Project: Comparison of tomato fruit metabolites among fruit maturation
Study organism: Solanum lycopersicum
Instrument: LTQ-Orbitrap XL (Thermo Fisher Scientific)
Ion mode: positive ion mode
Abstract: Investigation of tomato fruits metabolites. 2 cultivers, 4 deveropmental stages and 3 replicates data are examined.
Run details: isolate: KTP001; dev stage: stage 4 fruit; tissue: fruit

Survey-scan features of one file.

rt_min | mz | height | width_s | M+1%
98.16 | 275.938 | 4.3e4 | 47 | -
98.16 | 110.522 | 4.0e4 | 10 | -
98.16 | 578.267 | 4.0e4 | 15 | -
98.16 | 578.220 | 3.7e4 | 24 | -
98.16 | 199.175 | 3.5e4 | 17 | -
98.19 | 247.943 | 8.4e4 | 59 | -
98.19 | 249.939 | 8.0e4 | 25 | -
98.19 | 327.040 | 5.7e4 | 10 | -
98.19 | 199.975 | 4.8e4 | 14 | -
98.19 | 578.360 | 3.6e4 | 10 | -
98.22 | 200.996 | 6.6e4 | 96 | -
98.22 | 145.035 | 4.8e4 | 44 | -
98.22 | 578.295 | 4.4e4 | 22 | -
98.22 | 199.177 | 4.3e4 | 39 | -
98.22 | 178.009 | 3.9e4 | 38 | -
98.22 | 578.388 | 3.6e4 | 10 | -
98.25 | 578.169 | 3.6e4 | 16 | -
98.30 | 199.029 | 6.7e4 | 57 | -
98.36 | 150.014 | 7.7e4 | 65 | -
98.36 | 171.035 | 6.0e4 | 48 | -
98.36 | 199.186 | 5.9e4 | 17 | -
98.36 | 578.210 | 3.9e4 | 17 | -
98.42 | 130.008 | 1.9e5 | 70 | -
98.45 | 147.031 | 6.6e4 | 74 | -
98.45 | 578.042 | 4.4e4 | 16 | -
98.45 | 578.054 | 3.9e4 | 9 | -
98.57 | 327.033 | 5.2e4 | 27 | -
98.60 | 195.088 | 1.5e5 | 33 | -
98.60 | 176.013 | 7.6e4 | 81 | -
98.60 | 239.995 | 6.2e4 | 69 | -
98.60 | 578.146 | 4.5e4 | 23 | -
98.60 | 578.111 | 3.9e4 | 24 | -
98.63 | 578.277 | 3.7e4 | 34 | -
98.72 | 148.019 | 3.5e4 | 38 | -
98.75 | 178.086 | 5.9e4 | 81 | -
98.75 | 578.181 | 3.5e4 | 18 | -
98.78 | 327.028 | 5.5e4 | 18 | -
98.87 | 235.185 | 7.4e4 | 18 | -
98.87 | 578.167 | 3.7e4 | 26 | -
98.90 | 578.444 | 3.9e4 | 20 | -
98.99 | 102.055 | 1.4e5 | 53 | -
98.99 | 327.020 | 6.0e4 | 31 | -
99.02 | 199.180 | 1.2e5 | 16 | -
99.08 | 578.306 | 3.6e4 | 16 | -
99.14 | 578.319 | 6.1e4 | 13 | -
99.14 | 327.006 | 5.0e4 | 11 | -
99.33 | 195.088 | 2.5e5 | 44 | -
99.33 | 327.013 | 4.1e4 | 13 | -
99.36 | 327.024 | 4.5e4 | 29 | -
99.39 | 578.008 | 3.7e4 | 9 | -
99.54 | 199.181 | 1.0e5 | 33 | -
99.54 | 327.029 | 5.3e4 | 9 | -
99.57 | 578.289 | 3.7e4 | 9 | -
99.60 | 195.088 | 2.9e5 | 22 | -
99.63 | 327.053 | 5.0e4 | 13 | -
